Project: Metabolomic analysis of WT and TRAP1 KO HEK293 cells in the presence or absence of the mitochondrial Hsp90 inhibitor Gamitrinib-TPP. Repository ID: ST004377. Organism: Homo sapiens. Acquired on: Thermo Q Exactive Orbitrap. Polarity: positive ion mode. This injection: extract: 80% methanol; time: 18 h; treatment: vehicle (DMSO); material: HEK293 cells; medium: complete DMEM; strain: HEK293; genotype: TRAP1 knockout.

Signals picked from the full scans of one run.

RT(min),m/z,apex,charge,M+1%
0.10,81.045,1.2e6,-,-
0.43,81.045,1.5e6,-,-
0.56,81.045,1.5e6,-,-
0.56,116.118,1.5e6,1,5
0.92,83.060,1.6e6,-,-
1.05,88.112,3.6e5,1,6
1.37,81.045,1.5e6,-,-
1.39,83.060,1.7e6,-,-
1.39,95.060,5.2e5,-,-
1.90,83.060,2.0e6,-,-
1.90,81.045,1.5e6,-,-
1.92,102.103,3.0e5,1,5
1.97,680.480,3.2e5,1,49
1.99,74.096,5.2e5,-,-
2.03,484.311,6.3e5,1,28
2.03,440.285,6.1e5,1,22
2.03,542.353,4.5e5,1,25
2.03,498.327,4.1e5,1,26
2.03,528.338,3.8e5,1,24
2.05,354.285,3.6e7,1,19
2.05,83.060,3.2e6,-,-
2.05,384.295,1.8e6,1,20
2.05,758.569,8.4e5,1,42
2.05,786.600,5.4e5,1,46
2.05,782.568,5.0e5,1,48
2.05,426.269,4.6e5,1,20
2.05,808.584,4.0e5,1,48
2.05,470.296,2.8e5,1,23
2.07,432.238,6.1e6,1,26
2.07,415.211,6.0e6,1,27
2.07,437.193,1.2e6,1,25
2.07,760.584,9.8e5,1,47
2.07,732.553,8.5e5,1,45
2.07,473.264,5.1e5,1,30
2.07,382.243,4.4e5,1,24
2.07,784.584,3.7e5,1,49
2.07,359.240,3.1e5,1,18
2.09,453.167,4.4e5,1,28
2.17,83.060,2.8e6,-,-
2.34,83.060,1.9e6,-,-
2.36,171.149,7.3e5,1,9
2.39,125.071,8.3e5,-,-
2.70,81.045,1.5e6,-,-
2.72,83.060,1.7e6,-,-
2.79,81.045,1.5e6,-,-
2.81,192.159,5.4e5,1,10
2.86,114.091,5.4e6,1,6
2.90,81.045,1.5e6,-,-
2.90,160.076,5.2e5,1,10
2.90,195.123,4.1e5,1,9
2.92,83.060,1.6e6,-,-
3.10,267.145,7.0e5,1,12
3.12,81.045,1.4e6,-,-
3.12,151.097,5.5e5,1,6
3.28,83.060,1.7e6,-,-
3.30,125.071,9.7e5,-,-
3.32,79.021,7.0e5,-,-
3.37,298.097,1.0e6,1,12
3.45,79.021,1.1e6,1,2
3.65,123.055,2.3e6,1,8
3.68,167.093,4.2e5,-,-
3.70,81.045,1.4e6,-,-
3.97,167.093,1.6e6,1,7
3.97,81.045,1.5e6,-,-
4.28,134.060,2.9e5,-,-
4.37,81.045,1.6e6,-,-
4.39,83.060,1.9e6,-,-
4.39,95.060,5.5e5,-,-
4.39,134.060,3.9e5,-,-
4.43,170.081,1.4e7,1,9
4.43,152.071,1.5e6,1,8
4.46,134.060,3.9e5,1,9
4.52,81.045,1.5e6,-,-
4.63,168.066,3.0e5,1,9
4.74,81.045,1.5e6,-,-
4.88,247.166,2.9e5,-,-
4.97,247.173,7.3e5,1,7
4.99,83.060,1.6e6,-,-
5.04,246.170,5.7e6,-,-
5.44,130.159,5.6e5,-,-
5.49,81.045,1.4e6,-,-
5.60,232.154,8.9e6,1,12
5.76,136.062,1.2e6,1,6
5.80,83.060,1.5e6,-,-
6.03,114.066,5.9e6,1,5
6.03,136.048,6.4e5,1,4
6.05,227.125,2.9e5,1,9
6.23,104.992,4.0e5,-,-
6.29,83.060,2.4e6,-,-
6.29,81.045,1.3e6,-,-
6.29,95.060,4.3e5,-,-
6.33,83.060,2.6e6,-,-
6.38,218.139,5.2e7,1,11
6.38,158.118,1.3e6,1,9
6.38,240.120,8.2e5,1,12
6.44,130.159,5.3e5,-,-
6.53,128.953,8.6e5,1,1
6.57,81.045,1.3e6,-,-
6.60,83.060,1.4e6,-,-
6.73,81.045,1.1e6,-,-
